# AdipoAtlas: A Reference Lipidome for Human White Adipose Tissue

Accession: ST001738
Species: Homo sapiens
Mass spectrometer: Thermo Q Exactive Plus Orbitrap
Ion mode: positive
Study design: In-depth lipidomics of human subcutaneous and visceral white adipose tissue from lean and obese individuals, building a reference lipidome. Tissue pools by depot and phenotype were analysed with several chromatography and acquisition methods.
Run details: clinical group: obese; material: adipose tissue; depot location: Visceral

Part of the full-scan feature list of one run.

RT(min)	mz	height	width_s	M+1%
24.03	214.090	2.6e8	21	-
24.03	158.027	1.8e7	4	-
24.06	853.725	8.3e6	11	66
24.12	848.770	1.2e8	10	60
24.17	822.754	6.8e7	9	58
24.17	900.801	6.4e7	10	61
24.18	158.027	1.6e7	2	7
24.20	874.785	1.5e8	11	61
24.20	158.027	1.7e7	2	-
24.24	879.740	1.1e7	14	61
24.24	796.738	1.1e7	9	53
24.27	158.027	1.8e7	4	-
24.35	158.027	2.0e7	7	-
24.35	100.076	6.6e6	21	-
24.41	158.027	1.8e7	3	7
24.45	862.785	9.1e6	10	-
24.51	158.027	1.8e7	4	-
24.52	216.085	1.3e7	125	-
24.55	100.076	6.8e6	7	-
24.59	907.772	9.7e6	7	61
24.65	100.076	6.2e6	4	-
24.66	902.816	6.6e7	13	64
24.66	905.826	1.4e7	11	50
24.68	158.027	1.8e7	3	-
24.72	876.801	2.0e8	10	61
24.72	881.756	1.2e7	15	-
24.72	100.076	6.8e6	6	-
24.76	158.027	1.8e7	7	-
24.77	882.759	7.1e6	14	-
24.78	850.785	7.7e7	9	59
24.86	158.027	1.9e7	6	-
24.88	824.769	8.9e6	10	55
24.90	100.076	6.5e6	6	-
24.97	158.027	1.9e7	6	-
24.99	100.076	7.0e6	16	-
25.06	158.027	1.9e7	7	-
25.09	214.090	2.7e8	6	-
25.09	216.085	1.2e7	29	12
25.16	214.090	2.6e8	4	-
25.17	158.027	1.8e7	3	-
25.20	214.090	2.7e8	5	-
25.20	158.027	2.0e7	3	-
25.27	158.027	1.8e7	4	-
25.27	216.085	1.2e7	8	-
25.35	214.090	2.7e8	17	-
25.35	158.027	1.9e7	6	-
25.41	904.832	2.1e7	10	67
25.41	909.787	7.7e6	11	68
25.41	100.076	7.2e6	30	-
25.51	878.816	1.7e7	11	61
25.51	883.772	6.7e6	11	-
25.55	214.090	2.7e8	2	-
25.55	158.027	2.0e7	6	6
25.63	214.090	2.6e8	4	-
25.63	158.027	1.9e7	4	-
25.68	214.090	2.6e8	5	-
25.68	158.027	1.8e7	4	7
25.75	158.027	2.0e7	7	-
25.84	215.093	3.0e7	585	0
25.84	216.085	1.3e7	43	-
26.05	231.116	9.6e6	752	-
26.07	100.076	7.5e6	5	8
26.12	214.090	2.6e8	3	-
26.13	158.027	1.8e7	3	-
26.18	100.076	6.5e6	5	-
26.21	214.090	2.6e8	3	-
26.24	158.027	1.8e7	4	-
26.27	100.076	7.2e6	4	-
26.34	214.090	2.7e8	5	-
26.34	158.027	1.9e7	7	-
26.53	214.090	2.8e8	10	-
26.53	158.027	1.9e7	7	-
26.53	216.085	1.3e7	42	-
26.69	100.076	7.7e6	11	-
26.71	214.090	2.7e8	6	-
26.74	214.090	2.5e8	3	-
26.74	158.027	1.8e7	3	-
26.79	214.090	2.6e8	3	-
26.79	158.027	1.8e7	3	-
26.82	100.076	6.7e6	6	-
26.86	214.090	2.6e8	5	-
26.86	158.027	1.9e7	6	-
26.93	216.085	1.2e7	17	-
27.07	158.027	1.9e7	5	-
27.11	216.085	1.2e7	6	-
27.18	158.027	1.8e7	5	-
27.23	158.027	1.9e7	4	-
27.28	100.076	6.6e6	24	-
27.31	158.027	1.7e7	4	-
27.32	214.090	2.5e8	4	-
27.35	158.027	2.0e7	2	6
27.36	214.090	2.7e8	3	-
27.36	216.085	1.2e7	15	-
27.40	158.027	1.8e7	2	-
27.43	100.076	7.0e6	4	-
27.44	214.090	2.7e8	22	-
27.44	216.085	1.2e7	20	-
27.46	144.982	8.1e6	35	-
27.50	100.076	6.4e6	4	-
27.54	146.980	4.2e7	2	6
